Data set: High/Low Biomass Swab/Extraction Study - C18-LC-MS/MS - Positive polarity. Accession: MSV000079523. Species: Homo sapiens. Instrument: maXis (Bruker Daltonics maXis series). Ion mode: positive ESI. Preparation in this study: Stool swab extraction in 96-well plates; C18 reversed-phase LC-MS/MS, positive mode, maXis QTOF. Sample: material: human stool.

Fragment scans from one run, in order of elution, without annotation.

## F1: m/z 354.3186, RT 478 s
[93.0540,21]
[109.0997,21]
[113.0792,29]
[148.0841,23]
[152.1546,21]
[153.1285,23]
[156.1113,21]
[170.1923,21]
[200.1723,21]
[303.3104,26]
[313.2910,26]
[314.2945,23]
[315.2786,21]
[331.2999,100]
[332.3083,43]
[338.3500,27]
[349.3164,31]
[354.3178,95]

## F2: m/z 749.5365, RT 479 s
[98.0956,14]
[141.1651,14]
[283.1550,15]
[294.2109,14]
[305.1867,15]
[365.1393,24]
[366.1353,21]
[381.1160,16]
[406.3235,31]
[437.1842,16]
[453.2974,14]
[545.3777,21]
[584.4662,16]
[629.4134,15]
[733.8475,16]
[746.4883,21]
[747.4879,21]
[749.5369,100]

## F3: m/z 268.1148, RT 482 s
[86.1039,24]
[87.0418,32]
[109.1065,22]
[125.1290,20]
[143.0704,34]
[172.0965,100]
[177.0818,20]
[186.1152,62]
[187.1096,28]
[189.9953,19]
[191.0216,21]
[208.0969,21]
[211.1049,24]
[211.1858,18]
[225.1119,27]
[228.1198,23]
[251.7680,30]
[265.1402,20]

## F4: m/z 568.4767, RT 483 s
[80.9478,16]
[111.0801,15]
[133.0847,49]
[134.0982,16]
[177.1126,25]
[183.0312,14]
[231.1351,15]
[254.1023,14]
[333.2022,22]
[337.1057,100]
[337.1442,15]
[427.8641,18]
[485.3570,15]
[551.4531,71]
[552.4537,21]
[553.4395,21]
[566.3954,17]
[568.4760,79]

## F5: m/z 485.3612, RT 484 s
[123.1157,9]
[133.0894,10]
[222.1321,10]
[251.2450,9]
[254.0979,16]
[268.1111,21]
[313.1323,11]
[339.2978,12]
[348.2109,9]
[370.1648,11]
[373.1736,8]
[428.3660,12]
[431.2967,12]
[432.2800,8]
[441.3676,11]
[482.3463,9]
[483.3684,24]
[485.3677,100]

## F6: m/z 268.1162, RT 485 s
[99.1183,13]
[101.0605,21]
[107.0850,14]
[151.1507,13]
[165.0187,17]
[172.0986,16]
[183.1093,15]
[186.1163,49]
[186.1431,19]
[187.1154,19]
[194.1037,16]
[198.0878,22]
[203.1424,22]
[215.1484,21]
[229.2188,18]
[249.1458,28]
[251.1863,17]
[268.1165,100]

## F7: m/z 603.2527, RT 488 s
[89.0662,13]
[198.9616,10]
[243.0932,9]
[261.1074,27]
[322.1107,10]
[347.2039,10]
[364.7261,10]
[365.1347,100]
[366.1414,16]
[367.1505,12]
[489.2522,10]
[517.3362,10]
[526.2831,9]
[552.9669,10]
[600.4690,12]
[601.4235,11]
[601.4543,10]
[601.4682,12]

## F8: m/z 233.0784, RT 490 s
[87.0512,7]
[98.9223,7]
[110.0848,10]
[125.8708,13]
[130.0902,6]
[149.0752,7]
[161.0735,3]
[163.1086,11]
[172.0968,14]
[172.1247,9]
[173.1002,10]
[185.8880,8]
[190.1380,9]
[219.9250,1]
[233.0789,100]

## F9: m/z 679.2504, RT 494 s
[117.0907,4]
[175.1333,5]
[177.1059,5]
[337.1045,49]
[338.1064,18]
[365.1365,100]
[366.1421,9]
[367.1428,5]
[676.3760,8]
[677.4510,7]

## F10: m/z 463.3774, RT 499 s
[131.0809,70]
[133.0963,64]
[159.1131,70]
[161.0938,63]
[233.0816,79]
[279.2308,59]
[283.2218,59]
[301.2536,65]
[311.2880,55]
[327.0971,65]
[331.3322,58]
[381.3512,73]
[423.3244,100]
[427.3565,83]
[428.3652,79]
[441.3468,63]
[446.3722,90]
[461.3613,81]

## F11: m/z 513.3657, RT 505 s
[81.0297,40]
[115.1094,73]
[134.1165,24]
[156.0986,29]
[173.1508,47]
[175.1348,32]
[185.1338,100]
[214.1513,43]
[233.1755,36]
[243.1716,26]
[255.1740,27]
[455.3349,32]
[456.3452,23]
[510.3383,33]
[510.3907,32]
[510.8503,40]
[511.3470,24]
[511.8451,28]

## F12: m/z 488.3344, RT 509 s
[89.0587,18]
[97.1038,30]
[105.0723,18]
[124.0797,21]
[155.0947,20]
[209.1544,19]
[210.1092,21]
[232.1245,20]
[251.1292,24]
[254.1372,37]
[261.1083,30]
[341.3414,23]
[351.7002,22]
[353.2082,19]
[412.3639,22]
[435.2248,26]
[442.2460,20]
[488.3329,100]

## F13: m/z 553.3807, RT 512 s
[111.0570,6]
[115.1132,6]
[117.0915,7]
[138.0992,6]
[170.0081,6]
[173.1556,8]
[185.1314,10]
[214.1540,16]
[243.1780,14]
[289.2427,6]
[365.1289,8]
[485.3551,10]
[501.0780,6]
[543.8787,6]
[544.8946,6]
[551.3483,6]
[551.3934,10]
[553.3806,100]

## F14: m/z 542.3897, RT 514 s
[81.0306,53]
[115.1117,75]
[117.0908,86]
[173.1550,100]
[174.1567,35]
[185.1337,71]
[214.1555,75]
[215.1631,38]
[231.1943,52]
[243.1789,24]
[261.1086,25]
[272.2003,36]
[369.2605,29]
[387.2676,30]
[429.2783,43]
[445.3071,28]
[485.3436,31]
[487.3265,33]

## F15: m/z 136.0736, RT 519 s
[80.9013,47]
[109.0859,45]
[119.0597,36]
[126.1611,20]
[136.0771,100]

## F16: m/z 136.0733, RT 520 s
[120.0814,31]
[136.0747,100]

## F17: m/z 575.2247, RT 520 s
[81.0283,13]
[134.0889,12]
[171.1480,15]
[231.2115,15]
[232.1284,13]
[233.0775,13]
[257.1471,13]
[261.1109,68]
[300.2196,13]
[337.1033,100]
[338.1132,19]
[341.2819,13]
[365.1364,61]
[366.1388,38]
[404.2918,13]
[412.7789,14]
[573.0201,17]
[573.3946,12]

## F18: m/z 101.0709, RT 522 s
[76.0026,15]
[80.0024,28]
[101.0707,100]

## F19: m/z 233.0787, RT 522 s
[87.0401,18]
[88.0465,13]
[111.0591,20]
[122.0701,15]
[136.0809,15]
[149.0826,12]
[172.1010,36]
[173.1017,20]
[174.0998,15]
[191.1098,2]
[191.1291,11]
[192.9033,11]
[233.0784,100]

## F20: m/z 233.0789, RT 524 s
[87.0458,5]
[107.0871,5]
[114.8435,4]
[158.0824,8]
[162.0643,8]
[164.9064,6]
[172.0970,40]
[173.0966,7]
[174.0080,5]
[175.1016,10]
[190.1080,3]
[190.9014,8]
[190.9395,7]
[192.1392,9]
[215.1280,5]
[216.1791,6]
[233.0803,100]

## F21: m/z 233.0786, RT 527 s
[86.0578,9]
[87.0121,9]
[87.0474,9]
[107.9651,8]
[130.0832,9]
[142.1254,8]
[156.8869,9]
[163.1059,11]
[172.0955,36]
[173.1093,13]
[176.1227,7]
[177.0500,7]
[186.8893,7]
[188.1035,9]
[192.1113,6]
[204.1492,8]
[215.0284,7]
[233.0783,100]

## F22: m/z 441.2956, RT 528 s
[98.1053,7]
[101.0704,8]
[135.0783,7]
[137.1287,9]
[175.0190,9]
[253.0884,8]
[307.3049,9]
[315.1545,10]
[327.2764,7]
[331.1941,9]
[368.0481,8]
[393.3470,8]
[399.2223,8]
[410.3623,8]
[438.4438,13]
[439.3248,13]
[439.5050,14]
[441.2992,100]

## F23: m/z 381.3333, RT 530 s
[83.0052,21]
[107.0849,19]
[149.1285,18]
[169.2001,20]
[187.1559,18]
[199.1550,16]
[205.1904,18]
[214.1752,21]
[254.1016,16]
[259.1625,16]
[261.2568,17]
[310.1136,17]
[336.3593,18]
[338.3500,18]
[364.2021,17]
[379.1996,55]
[379.3126,17]
[381.3301,100]

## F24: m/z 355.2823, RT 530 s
[89.0586,10]
[99.1221,13]
[117.0699,9]
[126.1341,14]
[129.0988,9]
[132.9883,11]
[184.8809,8]
[200.1017,9]
[235.1184,10]
[237.1624,10]
[296.1779,8]
[301.1773,9]
[313.3072,11]
[353.0427,9]
[353.0764,9]
[353.2002,10]
[353.3558,9]
[355.2810,100]

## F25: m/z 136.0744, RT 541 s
[104.0495,19]
[128.8506,11]
[128.8867,9]
[136.0757,100]

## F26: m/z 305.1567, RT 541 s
[104.9906,17]
[107.0706,14]
[165.9266,22]
[172.0935,18]
[181.0944,16]
[183.2115,23]
[190.1025,18]
[191.1181,14]
[213.0944,20]
[216.1995,20]
[238.0698,16]
[246.0939,13]
[251.1410,13]
[255.8989,18]
[263.8601,17]
[266.0349,14]
[303.1518,13]
[305.1576,100]

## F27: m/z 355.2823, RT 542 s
[174.1023,10]
[255.1169,6]
[255.1613,9]
[258.9674,7]
[267.2976,6]
[274.1015,7]
[275.3009,6]
[285.1823,7]
[288.9348,7]
[311.2316,7]
[321.3082,6]
[322.1641,7]
[337.2644,6]
[337.3116,7]
[353.1885,7]
[353.2633,7]
[353.3546,11]
[355.2802,100]

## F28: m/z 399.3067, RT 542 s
[111.1135,11]
[139.1524,18]
[152.1127,10]
[166.1084,10]
[167.0784,10]
[187.1179,10]
[190.1160,10]
[205.0282,12]
[215.1774,10]
[233.0713,10]
[241.0916,11]
[261.1155,11]
[281.1908,11]
[285.8138,11]
[343.2259,12]
[348.0807,10]
[397.3821,12]
[399.3066,100]

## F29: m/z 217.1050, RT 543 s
[87.0401,15]
[90.9733,12]
[139.9910,11]
[148.9368,14]
[157.0864,8]
[158.0811,17]
[158.1147,14]
[160.0909,14]
[165.0926,12]
[170.0598,14]
[172.0960,10]
[175.0941,13]
[176.1140,15]
[176.9524,8]
[200.1299,14]
[215.0899,17]
[217.1078,100]

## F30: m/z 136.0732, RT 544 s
[81.8679,100]
[120.0529,36]
[125.8506,22]
[132.9149,63]

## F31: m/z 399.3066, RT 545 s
[163.0677,9]
[167.0781,9]
[175.0083,10]
[199.0875,9]
[261.1126,11]
[280.2544,9]
[283.0271,9]
[284.7824,9]
[291.3185,9]
[337.1046,10]
[340.1802,9]
[351.3484,9]
[352.3441,13]
[379.3045,10]
[397.2882,14]
[397.3650,9]
[397.4126,10]
[399.3080,100]

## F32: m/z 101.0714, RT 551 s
[100.7483,39]
[101.0732,100]
[101.1198,72]

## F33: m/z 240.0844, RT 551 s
[89.0608,23]
[104.0132,33]
[105.0328,41]
[110.0747,28]
[158.0827,51]
[159.0742,27]
[163.0750,66]
[163.1218,30]
[165.0778,29]
[172.0339,37]
[172.0977,100]
[173.1048,21]
[179.1123,25]
[197.0709,23]
[198.2169,24]
[199.2206,22]
[213.1529,32]
[240.0862,86]

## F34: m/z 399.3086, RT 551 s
[90.9773,14]
[167.0737,13]
[172.1017,12]
[190.9042,18]
[199.0407,11]
[213.2516,16]
[219.9905,14]
[240.1024,12]
[251.1069,13]
[254.0975,26]
[284.8138,13]
[296.2884,11]
[337.1048,16]
[352.3755,11]
[396.2460,17]
[397.2954,26]
[397.3213,12]
[399.3065,100]

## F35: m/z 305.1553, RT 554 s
[138.0687,12]
[143.1086,12]
[183.1307,14]
[193.0800,17]
[207.1260,12]
[208.0943,10]
[220.0695,7]
[225.1390,9]
[235.0881,12]
[245.1869,14]
[246.2216,15]
[263.1500,13]
[286.8029,12]
[301.0567,5]
[302.9501,3]
[303.1411,18]
[303.1959,7]
[305.1570,100]

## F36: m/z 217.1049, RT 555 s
[82.9455,17]
[90.9751,15]
[137.0705,18]
[158.0731,17]
[188.0736,12]
[192.9859,5]
[199.0820,12]
[201.0844,12]
[217.1043,100]

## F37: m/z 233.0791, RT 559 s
[87.0461,18]
[111.0676,13]
[130.0609,10]
[131.0855,11]
[136.9521,15]
[138.0806,10]
[147.0770,9]
[155.1069,10]
[159.0865,11]
[164.0370,11]
[171.1638,13]
[172.0984,37]
[174.0632,11]
[185.8856,11]
[190.8957,9]
[193.1714,11]
[214.1523,10]
[233.0786,100]

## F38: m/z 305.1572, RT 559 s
[90.9734,9]
[113.0620,10]
[154.0983,6]
[169.0479,11]
[202.1237,6]
[225.1095,6]
[235.1067,8]
[236.9210,6]
[240.0990,3]
[247.0588,7]
[249.1382,15]
[252.9214,7]
[265.2671,3]
[265.3254,3]
[303.1513,5]
[303.1790,5]
[303.2379,7]
[305.1558,100]

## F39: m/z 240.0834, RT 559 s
[87.0400,42]
[95.0478,37]
[98.1035,34]
[105.0355,44]
[126.8297,20]
[149.0997,32]
[155.0846,24]
[158.0802,59]
[163.0769,100]
[164.0805,32]
[164.1083,43]
[172.0964,65]
[173.1045,29]
[187.1291,34]
[195.1162,32]
[198.2278,38]
[201.1300,37]
[240.0833,83]

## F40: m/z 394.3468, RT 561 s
[90.9750,12]
[95.0846,11]
[112.1093,7]
[125.0981,10]
[134.1029,10]
[149.0584,8]
[172.0963,9]
[226.0978,9]
[254.0957,13]
[255.1013,9]
[255.1394,7]
[256.0549,8]
[256.9611,11]
[337.1058,20]
[377.3202,10]
[392.3408,11]
[392.3693,25]
[394.3466,100]

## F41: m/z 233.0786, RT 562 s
[87.0433,13]
[150.0526,15]
[153.1025,12]
[167.0424,13]
[172.0968,20]
[172.1195,13]
[173.1026,16]
[175.0796,10]
[175.1006,17]
[185.8907,9]
[186.8760,6]
[189.1441,9]
[190.9040,15]
[192.1115,11]
[205.1250,13]
[231.1327,7]
[231.2869,6]
[233.0797,100]

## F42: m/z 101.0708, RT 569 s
[100.0866,22]
[100.9278,32]
[100.9478,30]
[101.0705,100]

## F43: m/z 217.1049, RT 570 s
[80.9476,15]
[82.9437,17]
[90.9809,18]
[101.0615,16]
[147.9897,9]
[148.9320,11]
[158.1148,16]
[160.1111,20]
[161.1063,12]
[162.1047,15]
[163.0350,14]
[163.1290,15]
[176.1138,13]
[176.9259,18]
[198.1016,10]
[201.1127,11]
[215.1453,8]
[217.1037,100]

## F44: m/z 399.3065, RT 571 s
[85.0758,17]
[92.9849,14]
[131.1468,14]
[163.1645,19]
[165.0671,19]
[172.0960,15]
[187.8748,23]
[190.0503,18]
[199.0794,16]
[225.0346,15]
[261.1125,17]
[282.2721,18]
[301.0636,16]
[329.0956,15]
[338.3643,23]
[359.2940,16]
[397.2912,17]
[399.3112,100]

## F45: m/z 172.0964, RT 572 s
[87.9735,67]
[107.0868,98]
[111.0965,87]
[172.0944,100]

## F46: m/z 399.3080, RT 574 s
[97.0626,14]
[103.9563,12]
[135.1156,14]
[149.0609,14]
[149.0973,15]
[167.0658,13]
[173.0862,12]
[197.0734,18]
[223.0589,13]
[231.1059,16]
[232.9108,15]
[325.2911,14]
[329.2403,26]
[334.2739,16]
[337.1152,14]
[395.1420,17]
[397.3455,16]
[399.3082,100]

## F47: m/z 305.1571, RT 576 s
[80.9550,20]
[138.0712,13]
[153.0609,6]
[163.9122,19]
[178.1367,13]
[216.1060,12]
[221.0086,14]
[248.1160,3]
[259.1172,13]
[263.1212,13]
[283.1716,14]
[288.7966,10]
[303.1096,19]
[303.1442,14]
[305.1584,100]

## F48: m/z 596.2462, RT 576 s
[166.1265,20]
[172.1014,21]
[184.8866,19]
[191.1127,23]
[195.0688,20]
[208.8954,20]
[216.9281,19]
[217.1448,21]
[254.0984,36]
[289.2461,21]
[298.2383,19]
[331.9260,18]
[337.1039,34]
[337.1969,18]
[363.7361,21]
[365.1387,100]
[366.1371,39]
[570.3826,25]

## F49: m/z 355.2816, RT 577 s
[85.1033,16]
[124.0874,14]
[206.8600,16]
[209.1166,15]
[212.0942,11]
[217.0744,11]
[234.9175,13]
[285.1723,17]
[287.0893,14]
[289.1546,12]
[294.1867,13]
[294.2652,12]
[330.9232,15]
[340.7311,18]
[353.2298,15]
[353.2597,11]
[353.3537,45]
[355.2822,100]

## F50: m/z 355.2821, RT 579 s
[158.9610,10]
[166.1008,17]
[186.2271,11]
[217.0774,9]
[218.9327,10]
[242.2292,11]
[270.0843,10]
[272.2878,11]
[284.1527,10]
[288.1313,10]
[289.1277,12]
[311.1757,11]
[321.2638,12]
[336.3197,10]
[337.3268,14]
[353.2748,16]
[353.3441,17]
[355.2823,100]

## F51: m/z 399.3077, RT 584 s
[133.0892,18]
[141.8389,16]
[167.0732,14]
[177.0510,14]
[184.8944,12]
[203.0628,12]
[225.0434,15]
[231.0994,13]
[261.1154,12]
[296.3011,16]
[325.1613,18]
[329.2436,14]
[352.3519,15]
[364.1489,13]
[377.7112,17]
[383.1946,14]
[397.4565,13]
[399.3098,100]

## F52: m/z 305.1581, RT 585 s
[107.0708,14]
[166.1087,6]
[217.1041,12]
[222.8571,5]
[224.2007,6]
[228.1866,12]
[245.1656,15]
[246.1597,14]
[276.2624,11]
[278.1525,13]
[302.2072,15]
[302.9058,7]
[303.1100,9]
[303.1460,9]
[303.1792,11]
[305.1569,100]

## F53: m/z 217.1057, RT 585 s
[80.9521,18]
[90.9762,22]
[99.0472,15]
[124.0841,8]
[133.9281,8]
[148.1133,9]
[158.0794,18]
[158.1476,4]
[159.0916,9]
[174.0975,10]
[175.0879,9]
[175.1326,10]
[183.1095,12]
[187.1184,17]
[188.1178,10]
[189.1445,12]
[200.0882,8]
[217.1033,100]

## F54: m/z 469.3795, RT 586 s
[115.1167,11]
[125.0829,10]
[127.0899,10]
[130.0997,8]
[183.2040,9]
[226.9662,11]
[259.1156,11]
[284.8209,19]
[288.1693,8]
[301.2338,9]
[324.8581,8]
[338.1152,8]
[343.1956,10]
[393.2954,8]
[467.1942,8]
[467.3577,8]
[467.3905,10]
[469.3799,100]

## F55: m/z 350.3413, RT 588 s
[95.0110,8]
[95.0885,8]
[123.1180,9]
[131.0878,8]
[151.1020,9]
[153.1028,9]
[158.9612,10]
[175.1404,9]
[201.1949,8]
[212.2103,11]
[216.9663,9]
[235.2470,11]
[280.8980,11]
[283.1484,9]
[321.3135,16]
[324.2879,9]
[334.1993,9]
[350.3411,100]

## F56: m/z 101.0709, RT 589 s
[101.0714,100]

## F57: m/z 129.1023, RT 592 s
[128.1080,15]
[129.0628,22]
[129.1017,100]
[129.1296,25]

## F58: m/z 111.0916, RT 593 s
[110.0705,62]
[111.0530,8]
[111.0716,20]
[111.0928,100]

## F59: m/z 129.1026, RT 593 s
[87.0440,9]
[129.1035,100]

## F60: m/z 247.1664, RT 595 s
[107.0604,13]
[124.0865,100]
[125.0804,9]
[148.0852,27]
[160.0861,10]
[165.1108,9]
[173.0967,9]
[190.0725,14]
[190.1168,9]
[190.1221,10]
[192.9394,13]
[201.1046,11]
[201.1271,9]
[206.1385,9]
[224.0607,8]
[230.1277,14]
[231.0908,8]
[247.1630,36]
